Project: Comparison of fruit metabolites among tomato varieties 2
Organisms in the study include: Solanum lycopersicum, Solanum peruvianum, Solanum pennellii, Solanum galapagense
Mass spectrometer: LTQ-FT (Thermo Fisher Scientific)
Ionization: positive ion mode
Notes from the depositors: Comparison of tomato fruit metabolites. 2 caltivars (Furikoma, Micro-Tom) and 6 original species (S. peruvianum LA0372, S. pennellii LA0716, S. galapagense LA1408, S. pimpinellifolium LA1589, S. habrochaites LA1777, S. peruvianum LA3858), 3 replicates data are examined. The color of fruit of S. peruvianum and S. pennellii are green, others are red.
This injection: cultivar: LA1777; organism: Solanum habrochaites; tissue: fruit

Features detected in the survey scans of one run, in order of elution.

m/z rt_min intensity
683.253 23.40 1.6e4
195.088 23.40 1.0e4
609.310 23.40 7.6e3
142.098 23.44 7.6e4
521.158 23.44 4.5e4
1089.480 23.44 4.4e4
1089.229 23.44 2.4e4
350.113 23.44 2.1e4
380.041 23.47 6.0e3
571.239 23.51 2.9e4
457.208 23.51 2.1e4
757.198 23.54 7.1e4
266.233 23.54 3.7e4
861.320 23.54 3.3e4
381.036 23.54 2.0e4
577.286 23.54 1.5e4
377.042 23.58 6.3e4
249.206 23.58 3.4e4
541.282 23.58 1.8e4
540.604 23.58 8.7e3
583.296 23.61 5.8e4
591.244 23.61 4.4e4
489.140 23.61 1.8e4
198.185 23.61 1.6e4
818.413 23.61 1.6e4
142.098 23.65 7.2e4
663.286 23.65 3.5e4
831.309 23.65 2.5e4
382.029 23.65 1.1e4
810.435 23.65 1.1e4
559.255 23.68 2.8e4
577.255 23.68 2.4e4
811.384 23.68 5.9e3
501.226 23.72 3.8e4
483.223 23.72 1.6e4
610.303 23.72 6.6e3
540.936 23.72 6.4e3
431.228 23.75 7.8e4
680.313 23.75 2.5e4
575.249 23.79 1.3e4
343.103 23.86 6.8e4
295.081 23.86 5.2e4
519.150 23.86 5.1e4
143.118 23.86 1.2e4
378.046 23.86 1.1e4
1019.476 23.89 6.6e4
428.223 23.89 5.6e4
573.245 23.89 5.6e4
249.149 23.89 4.6e4
1015.514 23.89 4.1e4
449.158 23.89 2.1e4
1101.662 23.89 6.9e3
428.234 23.92 2.4e4
198.185 23.92 1.5e4
575.271 23.92 1.0e4
661.271 23.96 5.4e4
643.260 23.96 5.0e4
377.041 23.99 6.3e4
810.900 23.99 2.8e4
308.001 23.99 1.4e4
324.207 23.99 1.2e4
266.232 24.03 4.0e4
1140.656 24.06 1.3e4
382.029 24.06 1.3e4
233.154 24.06 6.3e3
379.039 24.13 5.8e4
237.149 24.13 4.5e4
1033.478 24.13 2.8e4
488.155 24.13 2.6e4
447.123 24.13 2.5e4
330.132 24.13 2.1e4
1033.980 24.13 1.7e4
541.281 24.23 2.1e4
577.265 24.23 1.7e4
236.114 24.23 6.2e3
195.088 24.27 1.1e4
1120.730 24.27 1.1e4
236.184 24.31 5.2e4
429.175 24.31 4.9e4
430.244 24.31 3.5e4
559.254 24.31 2.1e4
540.604 24.31 1.1e4
381.035 24.34 1.5e4
378.040 24.38 2.8e4
610.295 24.38 1.2e4
810.368 24.38 7.0e3
198.185 24.41 1.6e4
236.184 24.45 5.0e4
493.301 24.45 3.5e4
466.171 24.45 3.2e4
1057.418 24.45 2.6e4
207.159 24.45 1.1e4
236.181 24.45 6.8e3
577.265 24.49 6.0e4
481.207 24.49 5.5e4
449.139 24.49 4.6e4
818.413 24.49 1.4e4
527.212 24.52 5.6e4
495.316 24.52 1.5e4
377.042 24.56 6.0e4
143.118 24.56 1.2e4
391.284 24.59 1.1e4
195.088 24.59 1.0e4
395.132 24.63 6.2e4
413.217 24.63 3.6e4
430.244 24.63 3.5e4
382.029 24.63 1.3e4
239.212 24.66 1.6e4
825.354 24.66 8.6e3
540.937 24.66 8.4e3
810.337 24.66 5.3e3
825.282 24.70 7.5e4
1021.418 24.70 4.3e4
1016.986 24.70 1.9e4
738.354 24.73 5.1e4
487.159 24.73 3.8e4
249.206 24.73 2.8e4
325.113 24.73 1.5e4
612.208 24.73 9.5e3
1120.728 24.73 9.2e3
266.233 24.77 3.6e4
395.206 24.80 3.1e4
577.265 24.84 7.0e4
413.213 24.84 3.2e4
274.180 24.84 2.6e4
251.164 24.87 2.6e4
516.244 24.91 3.6e4
509.252 24.91 2.9e4
526.286 24.91 2.0e4
379.038 24.94 6.4e4
224.186 24.94 5.7e4
517.228 25.01 5.0e4
252.217 25.01 3.9e4
381.035 25.01 2.1e4
376.027 25.01 1.0e4
607.264 25.01 1.0e4
441.175 25.04 2.1e4
517.133 25.04 1.6e4
245.115 25.04 1.3e4
810.875 25.04 9.7e3
679.165 25.07 3.3e4
545.944 25.07 1.0e4
267.159 25.10 1.8e4
581.316 25.10 1.7e4
1103.702 25.10 1.5e4
265.143 25.13 2.9e4
541.281 25.13 1.5e4
1495.777 25.13 1.1e4
451.160 25.13 1.1e4
593.259 25.16 5.5e4
207.160 25.16 3.3e4
417.210 25.16 2.0e4
1101.661 25.16 9.5e3
625.307 25.20 6.5e4
142.098 25.23 7.6e4
417.212 25.23 4.6e4
435.222 25.23 3.7e4
430.244 25.37 7.4e4
377.041 25.37 6.6e4
1021.490 25.37 4.2e4
370.168 25.37 3.7e4
233.154 25.37 3.0e4
395.206 25.37 2.8e4
436.228 25.37 2.7e4
251.164 25.37 2.0e4
1017.021 25.37 2.0e4
516.244 25.40 5.8e4
499.217 25.40 2.2e4
1120.730 25.40 1.1e4
249.206 25.43 3.4e4
314.138 25.43 2.0e4
551.351 25.43 7.9e3
381.035 25.47 2.0e4
810.374 25.47 1.2e4
691.166 25.50 1.8e4
922.411 25.53 3.9e4
405.285 25.53 3.0e4
689.169 25.53 1.9e4
324.207 25.53 7.8e3
413.217 25.57 3.0e4
199.029 25.57 6.7e3
378.026 25.60 1.8e4
811.401 25.60 1.3e4
609.238 25.60 5.2e3
382.029 25.64 1.3e4
271.188 25.64 6.4e3
541.281 25.71 1.4e4
143.118 25.71 1.2e4
207.159 25.78 1.9e4
812.417 25.78 9.5e3
284.124 25.78 9.4e3
541.259 25.81 1.6e4
294.264 25.81 9.8e3
481.207 25.84 7.3e4
516.244 25.84 4.5e4
266.233 25.84 4.3e4
499.210 25.84 2.6e4
239.212 25.84 2.0e4
541.264 25.87 4.6e4
610.211 25.87 1.0e4
1102.666 25.87 8.4e3
609.270 25.90 8.5e4
249.148 25.90 3.7e4
541.281 25.90 2.1e4
810.934 25.90 1.2e4
142.097 25.93 7.0e4
236.184 25.93 6.5e4
379.038 25.93 6.5e4
162.091 25.93 5.3e4
233.153 25.93 4.0e4
274.180 25.93 3.3e4
428.228 25.93 3.1e4
224.186 25.93 2.4e4
251.164 25.93 2.1e4
359.748 25.93 1.4e4
1123.640 25.93 7.9e3
376.051 25.93 4.8e3
430.243 25.96 5.9e4
469.353 25.96 3.6e4
607.264 25.96 1.2e4
1120.728 25.96 1.1e4
540.939 25.96 1.0e4
236.184 25.99 4.6e4
376.027 25.99 1.0e4
253.180 26.06 1.1e4
540.604 26.06 1.0e4
469.347 26.06 5.2e3
810.397 26.09 4.3e4
818.913 26.09 1.3e4
470.357 26.12 1.2e4
922.389 26.15 1.0e4
689.169 26.17 1.8e4
315.139 26.17 1.7e4
691.166 26.17 1.6e4
294.264 26.17 9.8e3
922.411 26.20 5.1e4
627.259 26.20 4.1e4
266.233 26.23 3.1e4
249.206 26.26 3.4e4
142.097 26.29 7.7e4
379.038 26.32 6.8e4
351.201 26.35 6.0e4
539.610 26.35 1.6e4
541.281 26.39 2.9e4
415.232 26.39 2.5e4
198.185 26.39 1.8e4
143.118 26.39 1.5e4
236.178 26.39 6.2e3
324.207 26.45 9.1e3
1120.727 26.45 9.0e3
378.046 26.45 8.9e3
493.207 26.51 1.6e4
610.294 26.51 1.5e4
516.244 26.55 7.1e4
1101.659 26.55 1.0e4
499.224 26.58 1.9e4
309.998 26.58 1.6e4
379.038 26.62 7.7e4
142.097 26.62 7.5e4
267.159 26.62 4.3e4
378.039 26.62 3.9e4
469.354 26.62 3.4e4
344.149 26.62 3.0e4
198.186 26.62 1.1e4
236.184 26.68 6.5e4
265.143 26.72 3.5e4
269.810 26.72 1.2e4
539.604 26.75 1.3e4
539.626 26.75 1.2e4
359.745 26.75 1.2e4
607.264 26.75 1.1e4
252.217 26.78 6.8e3
376.042 26.85 4.1e4
239.212 26.85 1.9e4
310.201 26.88 3.6e4
224.185 26.88 1.9e4
1119.690 26.88 8.9e3
810.447 26.88 7.1e3
541.613 26.92 8.5e3
207.159 26.95 1.2e4
818.913 26.98 1.9e4
271.188 26.98 8.5e3
541.280 27.02 2.1e4
539.617 27.02 1.2e4
377.041 27.08 7.6e4
230.175 27.08 2.8e4
309.998 27.08 1.6e4
610.303 27.08 6.2e3
469.353 27.12 3.2e4
499.217 27.12 1.2e4
379.038 27.18 7.4e4
236.184 27.18 6.0e4
810.900 27.18 3.9e4
251.164 27.18 2.0e4
207.159 27.18 1.2e4
539.625 27.18 1.1e4
812.417 27.18 1.0e4
269.814 27.18 9.0e3
142.098 27.22 6.8e4
609.240 27.22 6.4e3
224.186 27.25 1.9e4
810.935 27.25 1.2e4
540.938 27.28 1.3e4
811.436 27.32 4.8e3
142.097 27.35 7.3e4
236.184 27.35 6.6e4
501.233 27.35 1.3e4
207.159 27.35 1.3e4
810.948 27.35 7.8e3
381.035 27.38 2.6e4
430.244 27.38 1.0e4
810.373 27.42 1.3e4
541.616 27.42 1.0e4
540.604 27.45 1.4e4
810.344 27.48 5.5e3
541.281 27.52 3.0e4
235.182 27.55 3.5e4
625.275 27.55 8.0e3
207.159 27.65 1.2e4
382.029 27.69 2.0e4
359.749 27.69 1.5e4
294.264 27.69 9.7e3
239.212 27.75 1.6e4
143.118 27.75 1.3e4
271.188 27.75 7.0e3
142.097 27.79 6.7e4
198.185 27.79 1.6e4
541.614 27.79 8.5e3
380.042 27.79 6.9e3
611.286 27.82 3.7e4
269.813 27.82 1.2e4
224.186 27.89 1.9e4
324.207 27.95 6.2e3
142.098 27.98 5.8e4
215.848 27.98 1.1e4
209.154 28.01 1.5e4
394.311 28.01 7.5e3
359.751 28.04 1.2e4
810.447 28.04 9.5e3
266.232 28.08 4.0e4
198.185 28.08 1.6e4
1101.661 28.11 1.2e4
612.208 28.11 9.1e3
236.178 28.11 6.0e3
294.264 28.15 1.1e4
378.046 28.15 8.5e3
142.097 28.18 6.8e4
376.042 28.18 3.5e4
1119.687 28.18 9.3e3
376.049 28.18 5.3e3
540.938 28.21 1.2e4
377.036 28.21 8.2e3
609.240 28.21 5.9e3
142.098 28.28 6.6e4
236.114 28.32 5.3e3
359.749 28.35 1.2e4
359.745 28.35 1.2e4
546.277 28.35 9.2e3
379.039 28.38 7.2e4
142.097 28.38 6.5e4
1495.787 28.38 1.2e4
810.432 28.42 1.8e4
469.346 28.45 8.7e3
812.417 28.48 1.2e4
309.998 28.52 1.7e4
239.212 28.52 1.6e4
810.448 28.52 5.5e3
249.206 28.55 3.2e4
1090.356 28.55 1.2e4
195.087 28.55 7.9e3
376.043 28.69 3.2e4
376.046 28.69 9.2e3
377.041 28.73 8.0e4
236.184 28.76 6.7e4
378.039 28.76 3.0e4
313.237 28.76 2.7e4
539.619 28.76 1.3e4
377.035 28.76 8.0e3
348.274 28.80 2.0e4
295.227 28.80 1.4e4
269.811 28.80 1.1e4
391.284 28.80 8.8e3
1118.686 28.80 6.8e3
143.118 28.83 1.1e4
215.849 28.83 9.5e3
609.309 28.83 7.4e3
142.097 28.86 7.0e4
266.232 28.86 3.8e4
810.874 28.90 1.2e4
541.280 28.97 2.2e4
236.184 29.00 6.4e4
143.118 29.03 1.2e4
810.447 29.03 9.7e3
324.207 29.03 5.9e3
244.190 29.10 2.6e4
378.025 29.10 1.0e4
610.303 29.10 7.2e3
309.998 29.14 1.6e4
142.097 29.17 7.1e4
236.184 29.17 5.9e4
